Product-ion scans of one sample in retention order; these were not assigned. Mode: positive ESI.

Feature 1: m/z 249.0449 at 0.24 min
82.998:81
94.997:138
101.006:272
111.004:107
113.008:141
119.017:229
121.016:63
125.008:83
129.001:999
130.003:115
131.001:121
131.018:240
137.022:70
139.022:71
141.001:115
143.018:554
145.015:104
147.014:350
149.020:86
153.004:85
155.018:514
156.017:80
159.013:109
161.029:127
171.010:91
173.030:154
189.025:64
232.116:77

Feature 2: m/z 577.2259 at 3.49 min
215.106:23
261.071:23
261.108:32
265.141:26
267.154:64
268.161:25
337.104:230
338.107:42
365.135:93
366.139:20
445.180:28
575.209:19
577.225:999

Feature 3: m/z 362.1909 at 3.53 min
95.084:65
207.050:66
314.234:66
362.188:999

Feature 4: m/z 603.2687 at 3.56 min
227.058:332
245.069:448
246.073:43
263.080:322
415.163:999
416.167:204

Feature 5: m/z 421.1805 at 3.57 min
167.068:57
233.075:999
234.078:102
251.086:88
337.160:57
339.174:61
355.167:41
383.163:234
384.168:53

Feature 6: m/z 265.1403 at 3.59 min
117.070:53
131.088:59
145.063:65
153.022:113
171.033:125
173.059:67
191.115:57
209.050:238
227.057:121
245.067:57
246.074:65
265.140:999

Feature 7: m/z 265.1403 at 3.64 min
107.049:48
121.066:39
123.082:53
133.065:44
145.104:39
163.112:40
175.112:39
263.127:102
265.141:999

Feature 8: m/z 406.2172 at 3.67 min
89.061:48
174.073:33
403.708:107
406.216:999

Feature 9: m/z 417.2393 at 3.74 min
105.033:212
149.059:999
205.130:46
211.095:112
233.078:819
234.081:108

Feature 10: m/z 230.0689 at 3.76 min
77.038:131
100.989:54
105.032:928
106.036:65
117.001:68
145.016:106
147.983:120
149.059:328
160.990:999
161.993:61
163.027:68
165.992:81
179.001:760
180.004:75
184.003:53
197.011:591
198.015:53
215.022:275

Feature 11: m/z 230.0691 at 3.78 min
77.038:92
100.989:68
105.033:891
106.035:45
117.000:43
145.017:82
147.982:121
149.059:343
160.990:999
163.026:56
165.993:128
179.000:808
180.004:61
184.003:49
197.011:492
198.015:48
215.022:257

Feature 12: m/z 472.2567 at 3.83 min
149.061:43
165.049:43
233.077:358
234.080:37
239.000:36
257.071:41
261.110:392
262.140:87
263.126:295
264.128:44
265.140:150
267.119:38
267.151:36
301.010:33
469.254:71
472.256:999

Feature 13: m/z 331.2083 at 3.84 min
105.035:27
107.085:34
131.001:29
149.059:67
167.025:26
186.920:29
329.191:220
331.208:999

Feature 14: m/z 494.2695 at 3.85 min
89.059:17
133.084:9
152.062:5
160.993:8
177.111:6
233.075:14
245.072:6
249.041:6
251.158:10
267.053:9
281.136:5
283.154:7
303.029:7
469.254:6
491.258:25
491.764:29
492.269:7
494.270:999

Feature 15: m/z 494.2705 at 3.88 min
80.054:37
87.042:36
89.057:119
102.067:43
124.079:75
133.084:142
177.111:73
178.997:38
197.011:77
233.076:46
249.039:71
249.142:64
251.078:36
265.138:36
267.160:49
281.139:52
281.179:41
453.141:37
494.270:999

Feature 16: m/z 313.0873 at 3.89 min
92.049:90
105.032:83
108.043:204
149.059:171
154.059:85
155.068:84
156.010:330
156.076:999
157.078:90
173.057:81
211.077:54
218.022:83
230.080:51
245.101:138
311.079:225

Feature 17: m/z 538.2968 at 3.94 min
133.084:11
144.079:8
166.088:8
177.111:12
233.077:14
277.106:42
337.102:12
477.239:9
535.282:18
535.784:12
538.296:999

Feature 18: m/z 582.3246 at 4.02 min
89.060:28
177.111:16
237.111:82
238.115:17
259.055:14
262.118:13
337.104:35
338.107:13
365.136:76
365.189:14
366.141:31
371.139:16
403.029:13
558.013:15
579.326:13
582.325:999

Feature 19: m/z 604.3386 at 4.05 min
133.086:9
217.081:28
221.137:11
293.182:11
365.136:14
421.146:9
601.261:11
601.827:11
604.339:999

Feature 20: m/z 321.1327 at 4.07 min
95.084:28
321.133:999

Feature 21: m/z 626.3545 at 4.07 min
541.011:103
623.038:999
624.039:222
626.354:916

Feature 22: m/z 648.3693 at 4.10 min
133.086:8
144.077:7
166.087:6
177.113:8
221.139:8
335.188:12
337.106:95
338.110:12
645.350:17
645.864:12
648.369:999

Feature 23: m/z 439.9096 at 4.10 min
160.992:130
189.045:145
233.080:999
235.090:87
259.104:97
277.099:89
437.255:734
437.903:98
438.238:420
439.909:367

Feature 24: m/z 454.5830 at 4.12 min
105.032:199
133.087:159
160.991:222
207.063:163
233.072:526
240.118:165
249.146:411
277.096:262
435.287:368
452.229:201
452.274:216
452.914:999

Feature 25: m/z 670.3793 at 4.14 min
89.059:17
144.077:20
351.213:21
622.033:22
667.381:25
670.380:999

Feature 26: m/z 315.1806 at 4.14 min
105.034:513
107.049:56
133.063:53
149.060:999
150.064:181
315.180:141

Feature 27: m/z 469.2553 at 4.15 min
189.039:65
193.090:58
233.074:128
261.109:238
262.119:75
277.098:75
365.157:61
467.253:237
469.255:999

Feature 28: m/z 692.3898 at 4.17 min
415.192:28
485.211:38
692.390:999

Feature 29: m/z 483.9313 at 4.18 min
177.109:109
240.113:148
250.148:133
481.266:114
481.917:133
482.259:215
483.929:999

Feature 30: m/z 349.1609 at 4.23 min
105.031:32
209.074:29
211.067:34
247.085:30
333.205:84
347.193:72
349.162:999

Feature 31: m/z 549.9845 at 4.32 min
89.059:92
124.081:79
133.085:183
155.099:56
189.051:49
203.066:49
233.077:254
234.081:47
335.180:56
337.104:999
338.109:208
339.119:70

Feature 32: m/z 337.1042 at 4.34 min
335.182:999
337.103:141

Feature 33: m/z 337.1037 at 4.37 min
335.182:999
337.104:176

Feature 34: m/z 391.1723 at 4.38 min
157.085:32
171.096:40
255.086:29
389.189:60
391.173:999

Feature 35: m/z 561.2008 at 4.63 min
160.990:195
179.001:173
197.011:149
215.022:75
237.042:45
261.109:176
262.112:45
277.074:214
295.084:387
296.088:67
313.095:213
323.080:999
324.083:167
341.090:272
342.094:43
399.109:44
515.196:46

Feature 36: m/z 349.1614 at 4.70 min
149.096:47
160.991:56
211.060:52
233.079:131
347.135:93
349.163:999

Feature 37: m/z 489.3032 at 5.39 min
131.044:31
201.041:26
261.112:34
269.137:84
270.142:30
487.229:28
487.265:73
487.315:43
489.303:999

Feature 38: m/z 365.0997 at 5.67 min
77.039:65
243.096:62
261.096:48
363.215:54
365.099:999

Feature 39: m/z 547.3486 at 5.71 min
233.078:24
337.104:168
338.111:28
545.360:167
547.348:999

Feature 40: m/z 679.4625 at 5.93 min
311.126:24
337.103:65
338.109:13
365.138:166
365.192:13
366.140:30
415.280:38
416.291:13
677.396:39
677.445:54
677.892:33
679.461:999

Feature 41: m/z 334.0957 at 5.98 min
105.033:729
106.036:51
149.059:999
150.063:109
160.990:327
179.001:274
197.011:188
215.022:98
249.042:42
267.054:45

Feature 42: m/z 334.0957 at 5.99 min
77.038:42
105.033:729
106.036:59
149.059:999
150.062:91
160.991:329
179.001:276
197.012:200
215.022:94
249.043:45
267.054:43

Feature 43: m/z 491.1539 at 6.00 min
105.033:590
106.036:44
149.059:913
150.062:91
160.990:151
179.001:111
197.012:93
215.022:49
249.043:99
267.054:106
285.064:50
334.096:999
335.099:109
371.080:237
372.084:48
389.091:72
475.107:545
476.111:154

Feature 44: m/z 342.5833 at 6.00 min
77.037:52
105.033:999
106.036:90
149.059:584
150.062:53
177.000:60
182.974:53
194.973:96
204.968:60
212.984:99
220.989:116
238.999:116
265.014:132
283.025:91

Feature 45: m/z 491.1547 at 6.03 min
105.033:604
106.036:45
149.059:999
150.061:87
160.991:122
179.001:127
197.010:91
215.022:41
249.044:99
267.054:105
285.064:53
326.163:78
334.095:889
335.097:117
335.168:86
337.201:108
355.219:139
371.082:205
372.081:93
373.227:120
389.090:74
475.106:444
476.109:94

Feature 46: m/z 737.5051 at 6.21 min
337.107:10
421.197:7
422.203:8
528.337:6
553.252:9
554.265:7
614.277:6
674.301:9
734.317:26
735.310:7
735.424:7
737.507:999

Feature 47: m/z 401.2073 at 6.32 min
115.960:76
149.057:74
160.992:122
178.999:66
345.144:413
346.151:56
380.315:64
399.311:59
401.208:999

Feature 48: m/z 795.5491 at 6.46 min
183.115:9
227.130:8
321.164:12
337.105:9
365.311:10
377.225:13
793.481:10
795.550:999

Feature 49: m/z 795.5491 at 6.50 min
407.182:17
408.187:10
792.459:7
793.535:5
793.978:5
795.550:999

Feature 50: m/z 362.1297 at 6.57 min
105.033:999
106.037:63
160.991:221
163.075:432
179.003:165
197.013:140
215.024:88

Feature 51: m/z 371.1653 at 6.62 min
297.484:69
371.167:999

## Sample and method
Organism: Homo sapiens
MS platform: maXis
Preparation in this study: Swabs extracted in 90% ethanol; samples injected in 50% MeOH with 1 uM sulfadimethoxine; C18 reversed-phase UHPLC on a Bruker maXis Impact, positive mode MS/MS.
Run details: material: rectal swab; clinical group: pregnant; treatment: before probiotic supplement; method: C18 RP-UHPLC, positive, Bruker maXis Impact
Data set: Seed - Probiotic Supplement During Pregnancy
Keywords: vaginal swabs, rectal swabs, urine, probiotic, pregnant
